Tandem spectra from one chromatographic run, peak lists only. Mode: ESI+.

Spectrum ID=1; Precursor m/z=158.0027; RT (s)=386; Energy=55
mz: 53.039, intensity: 6
mz: 55.055, intensity: 3
mz: 55.935, intensity: 6
mz: 57.034, intensity: 2
mz: 57.071, intensity: 4
mz: 72.045, intensity: 4
mz: 72.938, intensity: 3
mz: 78.998, intensity: 16
mz: 95.050, intensity: 9
mz: 97.008, intensity: 100
mz: 106.992, intensity: 16
mz: 112.935, intensity: 4
mz: 120.024, intensity: 6
mz: 125.003, intensity: 46
mz: 148.018, intensity: 2

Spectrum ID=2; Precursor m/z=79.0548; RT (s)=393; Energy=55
mz: 50.016, intensity: 1
mz: 51.024, intensity: 4
mz: 53.039, intensity: 33
mz: 54.043, intensity: 1
mz: 55.019, intensity: 2
mz: 61.011, intensity: 5
mz: 62.019, intensity: 1
mz: 63.998, intensity: 15
mz: 72.938, intensity: 1
mz: 77.039, intensity: 4
mz: 79.055, intensity: 100

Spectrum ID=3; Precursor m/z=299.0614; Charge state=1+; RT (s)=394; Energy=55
mz: 57.071, intensity: 88
mz: 73.047, intensity: 43
mz: 74.006, intensity: 13
mz: 91.058, intensity: 85
mz: 92.057, intensity: 11
mz: 93.054, intensity: 13
mz: 105.001, intensity: 100
mz: 107.994, intensity: 45
mz: 160.079, intensity: 32
mz: 168.945, intensity: 25
mz: 225.042, intensity: 13
mz: 266.997, intensity: 47
mz: 267.999, intensity: 53
mz: 268.996, intensity: 70
mz: 283.030, intensity: 45
mz: 284.031, intensity: 36
mz: 285.028, intensity: 51
mz: 299.061, intensity: 12

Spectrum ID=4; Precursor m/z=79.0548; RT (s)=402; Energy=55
mz: 50.016, intensity: 1
mz: 51.024, intensity: 4
mz: 53.039, intensity: 34
mz: 54.043, intensity: 1
mz: 55.019, intensity: 2
mz: 61.011, intensity: 4
mz: 62.019, intensity: 1
mz: 63.999, intensity: 15
mz: 77.039, intensity: 4
mz: 79.055, intensity: 100

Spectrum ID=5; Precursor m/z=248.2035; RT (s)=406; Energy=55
mz: 72.072, intensity: 10
mz: 85.075, intensity: 11
mz: 87.090, intensity: 27
mz: 98.078, intensity: 17
mz: 100.094, intensity: 17
mz: 102.109, intensity: 14
mz: 113.097, intensity: 44
mz: 115.113, intensity: 21
mz: 126.100, intensity: 35
mz: 128.116, intensity: 31
mz: 139.103, intensity: 9
mz: 141.119, intensity: 53
mz: 155.130, intensity: 21
mz: 156.138, intensity: 34
mz: 169.141, intensity: 14
mz: 170.153, intensity: 11
mz: 171.157, intensity: 100
mz: 201.195, intensity: 10

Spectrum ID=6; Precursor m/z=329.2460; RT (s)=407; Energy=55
mz: 72.072, intensity: 28
mz: 87.090, intensity: 22
mz: 98.078, intensity: 15
mz: 98.984, intensity: 16
mz: 100.094, intensity: 27
mz: 102.109, intensity: 15
mz: 113.097, intensity: 31
mz: 115.112, intensity: 31
mz: 117.128, intensity: 60
mz: 126.100, intensity: 17
mz: 128.116, intensity: 42
mz: 130.131, intensity: 23
mz: 141.119, intensity: 43
mz: 146.126, intensity: 13
mz: 155.130, intensity: 17
mz: 156.138, intensity: 37
mz: 171.157, intensity: 100
mz: 201.195, intensity: 14

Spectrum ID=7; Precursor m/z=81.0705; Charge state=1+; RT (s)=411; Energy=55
mz: 53.003, intensity: 3
mz: 53.039, intensity: 17
mz: 54.043, intensity: 2
mz: 55.055, intensity: 1
mz: 65.039, intensity: 3
mz: 66.047, intensity: 3
mz: 79.055, intensity: 69
mz: 81.070, intensity: 100

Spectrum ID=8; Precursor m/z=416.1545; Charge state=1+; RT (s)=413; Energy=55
mz: 73.029, intensity: 100

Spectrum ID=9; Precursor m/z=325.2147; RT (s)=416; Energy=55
mz: 98.078, intensity: 16
mz: 113.097, intensity: 25
mz: 126.100, intensity: 21
mz: 128.115, intensity: 14
mz: 141.119, intensity: 97
mz: 154.122, intensity: 14
mz: 155.098, intensity: 11
mz: 156.138, intensity: 88
mz: 157.114, intensity: 11
mz: 167.126, intensity: 27
mz: 170.117, intensity: 11
mz: 171.157, intensity: 25
mz: 184.132, intensity: 10
mz: 185.136, intensity: 100
mz: 186.176, intensity: 19
mz: 197.163, intensity: 23
mz: 215.174, intensity: 43
mz: 244.172, intensity: 10

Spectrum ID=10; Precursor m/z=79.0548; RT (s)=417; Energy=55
mz: 50.016, intensity: 1
mz: 51.024, intensity: 4
mz: 53.039, intensity: 34
mz: 54.043, intensity: 1
mz: 55.019, intensity: 2
mz: 61.011, intensity: 5
mz: 62.019, intensity: 1
mz: 63.998, intensity: 15
mz: 77.039, intensity: 5
mz: 79.055, intensity: 100

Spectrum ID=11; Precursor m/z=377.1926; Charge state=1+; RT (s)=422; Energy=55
mz: 54.310, intensity: 97
mz: 56.790, intensity: 74
mz: 69.888, intensity: 80
mz: 88.159, intensity: 100
mz: 99.715, intensity: 87
mz: 164.608, intensity: 85

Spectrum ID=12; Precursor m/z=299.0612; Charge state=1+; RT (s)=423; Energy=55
mz: 50.919, intensity: 4
mz: 54.015, intensity: 4
mz: 73.048, intensity: 37
mz: 91.058, intensity: 100
mz: 92.057, intensity: 6
mz: 93.055, intensity: 7
mz: 143.876, intensity: 5
mz: 145.172, intensity: 4
mz: 225.042, intensity: 19
mz: 226.042, intensity: 6
mz: 228.020, intensity: 8
mz: 266.998, intensity: 56
mz: 267.998, intensity: 43
mz: 268.997, intensity: 45
mz: 283.028, intensity: 38
mz: 284.031, intensity: 29
mz: 285.029, intensity: 47
mz: 299.061, intensity: 25

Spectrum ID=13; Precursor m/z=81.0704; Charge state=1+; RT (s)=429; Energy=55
mz: 53.003, intensity: 2
mz: 53.039, intensity: 17
mz: 65.039, intensity: 3
mz: 66.047, intensity: 2
mz: 79.055, intensity: 67
mz: 81.070, intensity: 100

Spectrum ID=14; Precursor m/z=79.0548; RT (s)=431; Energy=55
mz: 50.016, intensity: 1
mz: 51.024, intensity: 4
mz: 53.039, intensity: 31
mz: 54.043, intensity: 1
mz: 55.019, intensity: 1
mz: 61.011, intensity: 4
mz: 62.019, intensity: 1
mz: 63.998, intensity: 13
mz: 77.039, intensity: 4
mz: 79.055, intensity: 100

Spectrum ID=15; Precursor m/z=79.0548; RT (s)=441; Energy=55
mz: 50.016, intensity: 1
mz: 51.024, intensity: 4
mz: 53.039, intensity: 37
mz: 55.019, intensity: 2
mz: 61.011, intensity: 5
mz: 62.019, intensity: 2
mz: 63.998, intensity: 16
mz: 77.039, intensity: 5
mz: 79.055, intensity: 100

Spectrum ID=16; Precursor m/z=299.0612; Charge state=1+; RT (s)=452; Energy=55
mz: 57.071, intensity: 7
mz: 73.048, intensity: 30
mz: 91.058, intensity: 100
mz: 93.054, intensity: 10
mz: 119.086, intensity: 5
mz: 164.111, intensity: 7
mz: 225.042, intensity: 23
mz: 226.044, intensity: 10
mz: 227.041, intensity: 10
mz: 232.802, intensity: 6
mz: 266.998, intensity: 42
mz: 267.999, intensity: 53
mz: 268.997, intensity: 62
mz: 283.029, intensity: 48
mz: 284.031, intensity: 30
mz: 285.028, intensity: 33
mz: 299.061, intensity: 10

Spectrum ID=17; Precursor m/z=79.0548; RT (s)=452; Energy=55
mz: 50.016, intensity: 1
mz: 51.024, intensity: 4
mz: 53.039, intensity: 36
mz: 54.043, intensity: 1
mz: 55.019, intensity: 2
mz: 61.011, intensity: 5
mz: 62.019, intensity: 1
mz: 63.999, intensity: 15
mz: 77.039, intensity: 5
mz: 79.055, intensity: 100

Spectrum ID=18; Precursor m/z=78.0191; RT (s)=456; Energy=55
mz: 50.016, intensity: 3
mz: 51.024, intensity: 20
mz: 53.039, intensity: 100
mz: 60.928, intensity: 3
mz: 61.012, intensity: 17
mz: 62.019, intensity: 4
mz: 63.999, intensity: 48
mz: 78.019, intensity: 44

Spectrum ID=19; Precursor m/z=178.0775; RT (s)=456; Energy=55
mz: 55.019, intensity: 2
mz: 73.029, intensity: 3
mz: 78.019, intensity: 2
mz: 101.024, intensity: 3
mz: 178.078, intensity: 100

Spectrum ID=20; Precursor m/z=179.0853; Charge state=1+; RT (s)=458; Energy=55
mz: 177.069, intensity: 3
mz: 179.085, intensity: 100

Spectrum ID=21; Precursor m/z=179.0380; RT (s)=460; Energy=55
mz: 177.069, intensity: 100

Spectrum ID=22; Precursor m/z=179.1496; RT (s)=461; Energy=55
mz: 152.062, intensity: 24
mz: 176.062, intensity: 19
mz: 177.069, intensity: 100

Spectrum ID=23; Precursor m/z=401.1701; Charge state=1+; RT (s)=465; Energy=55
mz: 59.972, intensity: 18
mz: 145.955, intensity: 26
mz: 154.005, intensity: 22
mz: 178.077, intensity: 21
mz: 179.086, intensity: 100
mz: 202.242, intensity: 23
mz: 352.699, intensity: 24

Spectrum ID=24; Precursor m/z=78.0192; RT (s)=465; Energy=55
mz: 51.024, intensity: 15
mz: 53.039, intensity: 100
mz: 56.589, intensity: 9
mz: 63.999, intensity: 26
mz: 78.019, intensity: 63

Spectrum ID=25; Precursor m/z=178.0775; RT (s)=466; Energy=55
mz: 55.019, intensity: 1
mz: 73.029, intensity: 2
mz: 78.019, intensity: 1
mz: 101.024, intensity: 2
mz: 176.062, intensity: 1
mz: 178.078, intensity: 100

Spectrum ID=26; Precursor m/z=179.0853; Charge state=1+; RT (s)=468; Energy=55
mz: 177.070, intensity: 2
mz: 179.085, intensity: 100

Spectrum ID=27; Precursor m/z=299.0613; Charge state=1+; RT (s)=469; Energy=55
mz: 58.066, intensity: 39
mz: 73.048, intensity: 10
mz: 75.044, intensity: 2
mz: 76.076, intensity: 5
mz: 91.058, intensity: 31
mz: 178.078, intensity: 70
mz: 179.085, intensity: 100
mz: 180.089, intensity: 30
mz: 225.042, intensity: 5
mz: 226.044, intensity: 3
mz: 227.042, intensity: 2
mz: 266.998, intensity: 4
mz: 267.998, intensity: 19
mz: 268.997, intensity: 17
mz: 283.031, intensity: 6
mz: 284.031, intensity: 11
mz: 285.028, intensity: 19
mz: 299.062, intensity: 5

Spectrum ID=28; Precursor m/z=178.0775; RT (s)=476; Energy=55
mz: 176.062, intensity: 1
mz: 178.078, intensity: 100

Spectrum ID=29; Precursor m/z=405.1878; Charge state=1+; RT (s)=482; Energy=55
mz: 136.108, intensity: 95
mz: 137.876, intensity: 87
mz: 277.162, intensity: 100
mz: 374.233, intensity: 94

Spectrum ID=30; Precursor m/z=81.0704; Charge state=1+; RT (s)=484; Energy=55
mz: 53.003, intensity: 3
mz: 53.039, intensity: 17
mz: 54.043, intensity: 1
mz: 65.039, intensity: 3
mz: 66.047, intensity: 3
mz: 79.055, intensity: 70
mz: 81.070, intensity: 100

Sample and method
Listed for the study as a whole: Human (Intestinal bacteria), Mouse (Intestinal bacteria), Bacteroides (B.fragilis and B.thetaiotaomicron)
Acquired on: Thermo Q-Exactive HF
Preparation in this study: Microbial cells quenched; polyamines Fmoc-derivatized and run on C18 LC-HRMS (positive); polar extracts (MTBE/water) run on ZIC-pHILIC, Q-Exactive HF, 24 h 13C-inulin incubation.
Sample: material: culture medium supernatant; time: 24 h; method: Fmoc-derivatization-LC-HRMS; treatment: 13C-labelled inulin tracer
Study: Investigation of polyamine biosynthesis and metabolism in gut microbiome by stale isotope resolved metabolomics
